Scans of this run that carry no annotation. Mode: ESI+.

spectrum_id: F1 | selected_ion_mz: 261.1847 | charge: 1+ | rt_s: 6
261.185=1.00  149.025=0.46  205.125=0.11  116.054=0.06  150.029=0.05  211.843=0.05  97.103=0.05  125.098=0.05
86.107=0.04  173.931=0.04

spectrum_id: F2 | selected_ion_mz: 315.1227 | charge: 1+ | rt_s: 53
149.062=1.00  105.035=0.17  150.065=0.15  102.093=0.07  233.036=0.02  115.099=0.01  133.821=0.01

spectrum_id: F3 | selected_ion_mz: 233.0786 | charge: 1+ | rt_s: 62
233.082=1.00  99.988=0.14  117.999=0.13  84.961=0.07  88.023=0.07  159.051=0.05  118.088=0.05  194.944=0.05
166.982=0.04  179.111=0.04

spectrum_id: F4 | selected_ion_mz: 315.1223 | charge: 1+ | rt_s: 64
149.060=1.00  105.035=0.20  150.065=0.12  102.093=0.05  127.078=0.02  106.038=0.01

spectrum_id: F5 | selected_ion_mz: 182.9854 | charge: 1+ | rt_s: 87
113.964=1.00  131.974=0.49  159.969=0.29  141.959=0.21  123.044=0.10  125.060=0.09  95.050=0.09  90.948=0.08
117.980=0.05  165.091=0.05

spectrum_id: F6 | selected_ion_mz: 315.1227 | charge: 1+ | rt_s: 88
149.060=1.00  105.035=0.22  150.063=0.14  102.093=0.03  126.009=0.01

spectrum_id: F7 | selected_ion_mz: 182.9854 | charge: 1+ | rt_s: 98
113.964=1.00  131.974=0.43  159.969=0.26  141.959=0.23  123.044=0.10  125.060=0.08  95.051=0.07  90.948=0.07
165.091=0.06  137.098=0.06

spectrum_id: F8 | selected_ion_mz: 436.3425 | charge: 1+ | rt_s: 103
149.025=1.00  167.036=0.18  150.029=0.12  126.074=0.03

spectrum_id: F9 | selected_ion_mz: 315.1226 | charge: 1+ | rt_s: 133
149.060=1.00  105.035=0.19  150.065=0.13  102.093=0.02  243.874=0.01  128.966=0.01  191.983=0.01  94.097=0.01

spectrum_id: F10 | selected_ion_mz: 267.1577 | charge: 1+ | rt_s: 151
267.156=1.00  99.045=0.16  249.151=0.09  244.890=0.08  121.103=0.07  89.061=0.07  231.143=0.07  209.119=0.06
95.086=0.06  186.150=0.06

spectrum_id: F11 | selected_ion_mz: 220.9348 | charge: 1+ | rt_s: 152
90.977=1.00  178.123=0.34  119.050=0.23  163.041=0.18  163.077=0.15  174.987=0.12  135.046=0.11  198.004=0.06
198.021=0.05  200.000=0.05

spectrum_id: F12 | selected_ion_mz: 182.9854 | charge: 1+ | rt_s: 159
113.964=1.00  131.974=0.47  159.969=0.26  141.961=0.20  123.044=0.10  95.051=0.10  125.060=0.08  84.960=0.07
90.948=0.07  165.091=0.06

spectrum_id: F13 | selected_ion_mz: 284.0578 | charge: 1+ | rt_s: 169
261.042=1.00  262.045=0.17  89.060=0.10  279.057=0.08  243.035=0.07  240.236=0.07  245.073=0.06  225.024=0.06
187.008=0.06  261.017=0.05

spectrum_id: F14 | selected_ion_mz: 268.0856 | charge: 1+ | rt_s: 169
245.070=1.00  263.080=0.58  227.063=0.40  246.077=0.10  105.035=0.05  228.065=0.04  209.051=0.04  264.087=0.04
189.047=0.03  209.119=0.03

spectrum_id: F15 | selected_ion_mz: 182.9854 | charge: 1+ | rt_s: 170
113.964=1.00  131.974=0.47  159.969=0.26  141.959=0.19  123.044=0.10  125.060=0.08  90.948=0.08  95.050=0.07
165.091=0.07  123.081=0.06

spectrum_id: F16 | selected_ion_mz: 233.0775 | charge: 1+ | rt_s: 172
233.077=1.00  99.989=0.27  117.999=0.19  84.961=0.10  188.970=0.06  206.981=0.05  88.023=0.05  229.998=0.04
136.010=0.04  117.992=0.03

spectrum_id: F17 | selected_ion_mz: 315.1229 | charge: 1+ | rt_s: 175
149.060=1.00  105.034=0.19  150.065=0.14  293.076=0.05  102.092=0.02  102.976=0.02  250.940=0.02  298.128=0.02
191.225=0.01  95.051=0.01

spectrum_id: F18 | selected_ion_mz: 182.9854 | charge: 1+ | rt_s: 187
113.964=1.00  131.976=0.52  159.969=0.27  141.959=0.19  123.044=0.10  95.050=0.08  125.060=0.08  90.949=0.07
165.091=0.07  84.960=0.06

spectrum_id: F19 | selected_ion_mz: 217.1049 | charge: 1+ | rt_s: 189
217.105=1.00  194.943=0.25  172.954=0.05  105.034=0.04  97.103=0.03  175.175=0.02  130.033=0.02  83.087=0.02

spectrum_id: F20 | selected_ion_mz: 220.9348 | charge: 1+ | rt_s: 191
90.977=1.00  119.049=0.27  178.123=0.25  163.041=0.11  163.077=0.09  135.045=0.07  91.055=0.05  174.987=0.04
198.003=0.04  198.020=0.03

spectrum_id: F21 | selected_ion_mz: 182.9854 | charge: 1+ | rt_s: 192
113.964=1.00  131.974=0.45  159.969=0.29  141.959=0.19  123.044=0.11  125.060=0.09  95.050=0.08  165.093=0.07
90.949=0.06  123.081=0.06

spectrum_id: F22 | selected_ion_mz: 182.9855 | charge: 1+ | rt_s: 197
113.964=1.00  131.974=0.47  159.969=0.27  141.961=0.19  95.051=0.08  123.044=0.08  125.060=0.08  84.960=0.07
90.949=0.07  123.081=0.06

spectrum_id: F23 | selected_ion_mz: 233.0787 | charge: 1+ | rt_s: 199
233.082=1.00  99.988=0.48  117.998=0.41  206.982=0.21  88.022=0.09  188.971=0.09  229.997=0.09  174.130=0.07
179.109=0.06  95.939=0.05

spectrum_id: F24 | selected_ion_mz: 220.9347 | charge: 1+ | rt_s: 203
90.977=1.00  178.125=0.28  119.049=0.21  163.041=0.15  163.077=0.06  135.045=0.06  175.029=0.06  174.987=0.04
161.097=0.04  145.066=0.03

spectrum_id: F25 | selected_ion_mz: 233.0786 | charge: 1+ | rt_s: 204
233.078=1.00  99.988=0.51  117.998=0.41  206.982=0.20  118.087=0.11  136.009=0.10  84.961=0.08  188.970=0.06
174.130=0.06  88.023=0.06

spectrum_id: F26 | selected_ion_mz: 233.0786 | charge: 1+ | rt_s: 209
233.078=1.00  99.989=0.71  117.998=0.50  118.088=0.13  188.971=0.10  88.022=0.10  206.981=0.10  210.953=0.08
229.997=0.07

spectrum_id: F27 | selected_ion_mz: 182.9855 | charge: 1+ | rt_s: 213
113.964=1.00  131.974=0.45  159.969=0.24  141.961=0.20  123.044=0.10  125.060=0.08  84.961=0.07  165.091=0.07
90.948=0.07  95.050=0.06

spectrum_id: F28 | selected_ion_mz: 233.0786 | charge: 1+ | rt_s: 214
233.082=1.00  99.987=0.46  117.999=0.41  206.982=0.11  188.971=0.10  88.023=0.09  229.999=0.07  211.987=0.06
136.009=0.05  164.158=0.05

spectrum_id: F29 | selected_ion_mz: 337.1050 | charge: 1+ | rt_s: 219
337.105=1.00  291.116=0.12  273.104=0.07  149.073=0.03  296.153=0.03

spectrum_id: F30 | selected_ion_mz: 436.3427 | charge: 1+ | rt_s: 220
149.023=1.00  150.029=0.18  167.036=0.17  168.039=0.04  356.350=0.03  251.241=0.03  220.269=0.03  320.227=0.03

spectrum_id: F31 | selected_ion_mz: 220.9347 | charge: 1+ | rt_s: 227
90.977=1.00  178.123=0.32  119.050=0.21  163.041=0.13  163.077=0.12  91.055=0.07  174.987=0.06  135.046=0.05
175.029=0.05  119.087=0.04

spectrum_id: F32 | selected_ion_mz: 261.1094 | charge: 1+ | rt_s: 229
261.113=1.00  90.977=0.52  149.025=0.22  214.219=0.18  237.909=0.06  175.030=0.05  86.998=0.04  123.082=0.04

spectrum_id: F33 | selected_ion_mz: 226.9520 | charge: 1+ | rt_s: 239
90.977=1.00  95.087=0.14  158.965=0.11  109.103=0.11  175.148=0.10  163.943=0.09  181.953=0.08  83.087=0.08
81.071=0.07  84.961=0.06

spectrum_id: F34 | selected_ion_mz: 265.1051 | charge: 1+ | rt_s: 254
265.109=1.00  249.152=0.05  128.955=0.05  189.093=0.03  247.132=0.03  99.045=0.03

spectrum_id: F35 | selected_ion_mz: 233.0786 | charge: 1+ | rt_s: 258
233.078=1.00  99.987=0.55  117.998=0.47  206.981=0.24  188.970=0.10  88.023=0.09  211.987=0.08  118.088=0.07
163.899=0.06

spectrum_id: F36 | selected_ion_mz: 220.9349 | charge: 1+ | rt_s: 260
90.977=1.00  119.049=0.35  178.125=0.31  163.042=0.22  135.046=0.16  163.078=0.16  91.056=0.07  175.029=0.05
153.982=0.05  174.987=0.04

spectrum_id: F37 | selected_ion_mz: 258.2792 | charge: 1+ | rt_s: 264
258.279=1.00  140.070=0.07  241.126=0.05  249.807=0.05  184.184=0.04  81.071=0.04

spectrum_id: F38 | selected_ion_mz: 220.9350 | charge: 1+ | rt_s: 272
90.977=1.00  119.049=0.42  178.123=0.35  163.077=0.17  91.056=0.14  163.040=0.13  203.144=0.05  149.025=0.04
161.809=0.04  161.098=0.04

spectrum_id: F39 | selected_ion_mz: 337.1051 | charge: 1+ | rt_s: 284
337.104=1.00  149.072=0.05  296.155=0.02  165.019=0.01  114.876=0.01

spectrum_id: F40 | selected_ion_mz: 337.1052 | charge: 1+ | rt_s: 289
337.104=1.00  149.073=0.03  296.154=0.02  243.782=0.02

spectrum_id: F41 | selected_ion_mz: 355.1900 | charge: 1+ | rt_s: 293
355.190=1.00  90.977=0.78  299.128=0.60  220.938=0.37  164.086=0.25  191.109=0.14  281.121=0.13  213.144=0.13
308.903=0.12  193.124=0.10

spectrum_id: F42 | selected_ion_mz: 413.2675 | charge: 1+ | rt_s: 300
413.267=1.00  301.144=0.15  140.069=0.07  350.372=0.05  184.936=0.05

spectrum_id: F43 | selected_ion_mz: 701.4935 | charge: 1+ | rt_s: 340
373.232=1.00  327.227=0.93  90.977=0.48  374.236=0.26  328.230=0.20  89.060=0.06  351.251=0.03  133.086=0.03
117.091=0.03  87.045=0.02

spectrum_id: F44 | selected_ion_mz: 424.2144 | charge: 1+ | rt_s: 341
337.182=1.00  355.193=0.99  335.167=0.34  338.186=0.29  356.196=0.26  336.177=0.10  353.176=0.08  333.151=0.07
339.185=0.06  378.209=0.05

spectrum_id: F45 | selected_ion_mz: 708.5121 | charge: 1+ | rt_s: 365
495.266=1.00  439.203=0.52  551.328=0.46  607.391=0.42  496.269=0.40  663.453=0.36  383.141=0.25  608.394=0.23
664.456=0.22  552.332=0.22

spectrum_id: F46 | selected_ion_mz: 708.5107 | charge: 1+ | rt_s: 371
495.266=1.00  439.203=0.57  607.391=0.52  551.329=0.52  496.269=0.48  663.453=0.38  608.395=0.31  664.459=0.31
383.141=0.27  552.332=0.26

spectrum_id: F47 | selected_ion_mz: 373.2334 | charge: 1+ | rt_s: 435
327.226=1.00  90.977=0.70  328.230=0.25  373.238=0.24  343.080=0.23  344.089=0.09  327.192=0.08  358.109=0.05
110.072=0.04  112.088=0.03

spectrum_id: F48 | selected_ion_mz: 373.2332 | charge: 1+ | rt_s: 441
327.227=1.00  90.977=0.64  328.231=0.24  343.081=0.23  373.237=0.21  327.192=0.06  358.110=0.04  344.089=0.02
81.070=0.02  96.986=0.02

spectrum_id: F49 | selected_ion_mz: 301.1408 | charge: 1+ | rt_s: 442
112.088=1.00  240.234=0.78  80.949=0.74  110.073=0.63  107.023=0.59  135.069=0.52  214.110=0.38  292.003=0.38
146.106=0.37

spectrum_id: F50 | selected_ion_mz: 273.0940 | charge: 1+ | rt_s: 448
273.094=1.00  150.105=0.10  165.011=0.08  174.011=0.08  110.073=0.08  109.078=0.07  112.088=0.06  136.089=0.05
233.079=0.05  122.073=0.05

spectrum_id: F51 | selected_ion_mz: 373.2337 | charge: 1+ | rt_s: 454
327.227=1.00  90.977=0.65  328.231=0.29  373.235=0.25  343.082=0.20  327.191=0.05  358.109=0.04  344.089=0.03
112.089=0.03  258.273=0.02

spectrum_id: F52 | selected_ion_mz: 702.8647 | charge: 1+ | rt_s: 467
226.951=1.00  158.964=0.48  90.978=0.37  362.926=0.16  294.939=0.07  226.930=0.06  430.914=0.05  296.871=0.05
216.926=0.04  80.949=0.04

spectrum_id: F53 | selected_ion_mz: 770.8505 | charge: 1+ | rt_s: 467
226.951=1.00  158.964=0.55  90.977=0.50  725.840=0.16  725.506=0.10  216.925=0.08  80.949=0.07  306.899=0.07
89.061=0.07  362.932=0.06

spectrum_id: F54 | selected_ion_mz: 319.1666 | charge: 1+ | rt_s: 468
319.166=1.00  274.855=0.35  184.889=0.16  256.844=0.09  234.860=0.09  272.860=0.07  216.853=0.05  90.978=0.04
273.864=0.03  254.849=0.03

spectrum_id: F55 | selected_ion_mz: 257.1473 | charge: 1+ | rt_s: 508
140.068=1.00  253.885=0.11  234.956=0.10  257.150=0.08  215.904=0.08  197.893=0.08  84.961=0.04  194.946=0.03
141.073=0.03  95.087=0.02

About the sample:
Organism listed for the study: Homo sapiens
MS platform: Q Exactive
Preparation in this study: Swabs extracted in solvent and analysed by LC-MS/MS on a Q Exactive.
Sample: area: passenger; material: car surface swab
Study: MS Group 3 through 3
